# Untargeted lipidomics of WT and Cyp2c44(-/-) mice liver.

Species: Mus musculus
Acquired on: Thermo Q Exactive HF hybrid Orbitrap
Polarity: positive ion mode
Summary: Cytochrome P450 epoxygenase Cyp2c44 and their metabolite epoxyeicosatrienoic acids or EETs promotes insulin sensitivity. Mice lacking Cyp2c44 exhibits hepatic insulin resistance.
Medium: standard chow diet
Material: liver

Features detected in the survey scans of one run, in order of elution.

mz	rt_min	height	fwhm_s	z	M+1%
752.676	9.77	1.3e6	4	-	-
217.181	9.77	8.9e5	7	-	-
958.784	9.78	7.6e6	5	1	61
285.221	9.78	5.7e6	7	1	22
912.767	9.78	5.4e6	8	-	-
919.814	9.78	4.0e6	4	-	-
203.179	9.78	3.6e6	5	-	-
936.764	9.78	3.5e6	3	-	-
803.692	9.78	2.3e6	6	-	-
242.692	9.78	1.8e6	5	2	35
242.943	9.78	1.2e6	4	-	-
242.700	9.78	1.1e6	5	-	-
635.543	9.78	1.1e6	5	-	-
1425.388	9.80	4.1e6	4	1	110
223.685	9.80	3.3e6	8	-	-
1424.391	9.80	2.6e6	4	-	-
223.692	9.80	2.3e6	8	-	-
223.935	9.80	2.2e6	6	-	-
930.963	9.80	1.7e6	7	1	53
223.942	9.80	1.6e6	7	-	-
569.493	9.80	9.2e5	16	1	53
303.232	9.81	4.3e6	12	1	22
766.694	9.81	2.9e6	4	1	62
862.754	9.81	2.4e6	5	1	68
217.936	9.81	1.9e6	7	-	-
821.730	9.81	1.7e6	4	-	-
871.859	9.81	1.6e6	6	-	-
944.972	9.81	1.5e6	4	-	-
211.181	9.81	1.0e6	4	-	-
776.750	9.81	9.7e5	6	-	-
236.692	9.83	3.5e6	6	-	-
752.633	9.83	3.2e6	3	-	-
217.685	9.83	2.8e6	7	-	-
236.943	9.83	2.5e6	5	-	-
236.700	9.83	2.4e6	6	-	-
217.692	9.83	2.1e6	7	-	-
947.902	9.83	2.1e6	6	-	-
236.950	9.83	1.8e6	6	-	-
1448.034	9.83	1.5e6	5	-	-
928.796	9.83	1.4e6	6	-	-
914.834	9.83	1.3e6	7	-	-
954.037	9.83	1.1e6	5	-	-
939.564	9.83	9.7e5	6	-	-
230.188	9.84	7.1e6	6	-	-
230.196	9.84	5.4e6	6	-	-
230.439	9.84	4.9e6	6	-	-
230.446	9.84	3.6e6	6	-	-
927.725	9.84	2.7e6	6	-	-
928.740	9.84	2.2e6	5	-	-
920.266	9.84	2.1e6	8	-	-
914.889	9.84	1.7e6	5	-	-
1501.405	9.84	1.5e6	4	-	-
870.856	9.86	2.5e6	6	-	-
638.644	9.86	2.1e6	4	1	59
300.992	9.86	2.1e6	17	-	-
889.773	9.86	2.0e6	8	-	-
870.676	9.86	2.0e6	5	-	-
1499.407	9.86	1.7e6	4	-	-
217.942	9.86	1.2e6	7	-	-
1421.014	9.86	9.1e5	10	-	-
1025.836	9.88	3.1e6	5	-	-
922.264	9.88	1.5e6	6	1	73
1049.895	9.88	1.2e6	4	-	-
586.533	9.88	1.2e6	3	-	-
768.553	9.88	1.1e6	22	-	-
960.800	9.89	7.3e6	4	1	68
230.692	9.89	6.1e6	6	-	-
806.725	9.89	4.7e6	4	1	46
230.699	9.89	4.2e6	5	-	-
230.943	9.89	3.9e6	9	-	-
224.195	9.89	2.8e6	10	-	-
230.950	9.89	2.7e6	9	-	-
805.708	9.89	2.4e6	4	-	-
874.934	9.89	2.2e6	4	1	86
915.836	9.89	2.1e6	4	-	-
237.196	9.89	1.8e6	9	-	-
813.686	9.89	1.6e6	18	-	-
897.288	9.89	1.2e6	7	-	-
237.203	9.89	1.2e6	7	-	-
1027.848	9.89	1.1e6	9	-	-
958.858	9.91	4.9e6	4	1	71
224.188	9.91	4.2e6	9	-	-
224.439	9.91	2.8e6	5	-	-
779.693	9.91	2.0e6	4	-	-
224.446	9.91	1.8e6	10	-	-
780.700	9.91	1.7e6	5	-	-
903.455	9.91	1.6e6	7	-	-
890.159	9.91	1.5e6	7	-	-
896.276	9.91	1.2e6	10	-	-
237.447	9.91	1.2e6	8	-	-
897.640	9.91	9.4e5	7	-	-
224.692	9.93	5.1e6	9	-	-
932.845	9.93	3.8e6	3	1	70
224.699	9.93	3.4e6	9	-	-
224.943	9.93	3.0e6	8	-	-
224.950	9.93	2.1e6	8	-	-
873.696	9.95	2.8e6	6	-	-
1077.931	9.95	2.6e6	5	1	78
211.685	9.95	2.0e6	6	-	-
211.691	9.95	1.4e6	6	-	-
